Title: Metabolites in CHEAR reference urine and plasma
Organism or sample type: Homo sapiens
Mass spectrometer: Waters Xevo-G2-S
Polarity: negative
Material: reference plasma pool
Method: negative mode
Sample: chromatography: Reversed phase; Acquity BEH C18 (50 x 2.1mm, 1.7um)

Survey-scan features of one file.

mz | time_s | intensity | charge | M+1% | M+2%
373.607 | 141 | 1.3e5 | - | - | -
377.603 | 141 | 1.2e5 | - | - | -
294.689 | 141 | 7.0e4 | - | - | -
296.687 | 141 | 6.7e4 | - | - | -
371.610 | 141 | 3.3e4 | - | - | -
221.066 | 141 | 2.3e4 | - | - | -
298.684 | 141 | 2.1e4 | - | - | -
220.767 | 141 | 2.0e4 | - | - | -
687.544 | 142 | 5.6e4 | - | - | -
779.472 | 142 | 5.5e4 | - | - | -
782.483 | 142 | 5.1e4 | - | - | -
745.552 | 142 | 4.9e4 | - | - | -
80.917 | 142 | 1.9e4 | - | - | -
747.566 | 143 | 8.6e4 | - | - | -
324.989 | 144 | 5.8e4 | - | - | -
322.989 | 144 | 5.6e4 | - | - | -
498.289 | 144 | 5.0e4 | - | - | -
620.325 | 144 | 3.5e4 | - | - | -
149.045 | 144 | 3.4e4 | - | - | -
243.062 | 145 | 8.8e4 | - | - | -
568.363 | 146 | 3.9e5 | 1 | 31 | 6
508.341 | 146 | 8.0e4 | 1 | 29 | -
588.332 | 146 | 7.9e4 | 1 | 29 | -
464.315 | 146 | 2.5e4 | - | - | -
524.336 | 146 | 2.4e4 | - | - | -
436.283 | 146 | 2.0e4 | - | - | -
528.310 | 146 | 1.7e4 | - | - | -
566.346 | 147 | 2.1e5 | 1 | 28 | -
506.325 | 147 | 4.3e4 | - | - | -
1064.702 | 147 | 3.5e4 | - | - | -
504.310 | 147 | 3.1e4 | - | - | -
500.278 | 147 | 2.7e4 | - | - | -
1083.666 | 147 | 1.7e4 | - | - | -
564.331 | 148 | 1.5e5 | 1 | 31 | -
135.030 | 148 | 6.1e4 | - | - | -
1062.682 | 148 | 2.4e4 | - | - | -
478.293 | 148 | 2.3e4 | - | - | -
540.332 | 149 | 6.6e5 | 1 | 28 | 6
480.310 | 149 | 1.5e5 | 1 | 26 | 4
1035.670 | 149 | 9.1e4 | 1 | 28 | -
476.278 | 151 | 2.0e4 | - | - | -
710.350 | 151 | 1.8e4 | 1 | 43 | -
686.354 | 152 | 1.3e5 | - | - | -
538.315 | 152 | 1.5e4 | - | - | -
878.382 | 153 | 1.3e5 | 1 | 44 | 13
512.300 | 153 | 2.1e4 | - | - | -
902.379 | 153 | 2.0e4 | - | - | -
784.321 | 154 | 3.5e4 | - | - | -
592.294 | 154 | 2.9e4 | - | - | -
879.356 | 154 | 1.9e4 | - | - | -
886.555 | 157 | 1.6e4 | - | - | -
191.020 | 158 | 4.8e6 | 1 | 7 | 2
111.009 | 158 | 9.8e5 | 1 | 5 | 1
173.009 | 158 | 2.2e5 | 1 | 7 | 2
129.019 | 158 | 6.6e4 | 1 | 7 | -
87.009 | 158 | 6.2e4 | - | - | -
96.960 | 158 | 3.8e4 | - | - | -
85.029 | 158 | 2.9e4 | - | - | -
436.968 | 158 | 2.6e4 | - | - | -
147.030 | 158 | 2.6e4 | - | - | -
405.030 | 158 | 2.3e4 | - | - | -
435.959 | 158 | 2.3e4 | - | - | -
406.999 | 159 | 1.9e4 | - | - | -
544.152 | 161 | 7.4e4 | - | - | -
164.072 | 162 | 1.5e4 | - | - | -
378.242 | 163 | 1.9e4 | - | - | -
383.046 | 164 | 1.5e4 | - | - | -
197.808 | 165 | 5.9e5 | - | - | -
195.811 | 165 | 4.8e5 | - | - | -
160.842 | 165 | 8.5e4 | - | - | -
162.839 | 165 | 7.5e4 | - | - | -
421.004 | 165 | 7.0e4 | - | - | -
201.802 | 165 | 4.9e4 | - | - | -
164.836 | 165 | 2.2e4 | - | - | -
153.868 | 165 | 2.0e4 | - | - | -
134.895 | 166 | 2.0e4 | - | - | -
118.930 | 167 | 2.0e4 | - | - | -
716.383 | 167 | 1.9e4 | - | - | -
490.591 | 167 | 1.7e4 | - | - | -
342.727 | 167 | 1.7e4 | - | - | -
258.765 | 169 | 1.9e5 | - | - | -
1004.086 | 169 | 1.7e5 | 1 | 10 | 86
332.697 | 169 | 1.7e5 | - | - | -
1002.089 | 169 | 1.5e5 | - | - | -
334.694 | 169 | 1.4e5 | - | - | -
108.902 | 169 | 1.3e5 | - | - | -
706.356 | 169 | 1.3e5 | - | - | -
256.767 | 169 | 1.2e5 | - | - | -
704.361 | 169 | 1.2e5 | - | - | -
780.291 | 169 | 1.2e5 | 1 | 8 | 75
260.762 | 169 | 1.1e5 | - | - | -
630.425 | 169 | 1.0e5 | - | - | -
556.493 | 169 | 1.0e5 | - | - | -
110.899 | 169 | 1.0e5 | - | - | -
632.423 | 169 | 1.0e5 | - | - | -
482.560 | 169 | 9.7e4 | - | - | -
708.354 | 169 | 9.0e4 | - | - | -
330.700 | 169 | 8.8e4 | - | - | -
558.490 | 169 | 8.6e4 | - | - | -
778.292 | 169 | 8.5e4 | - | - | -
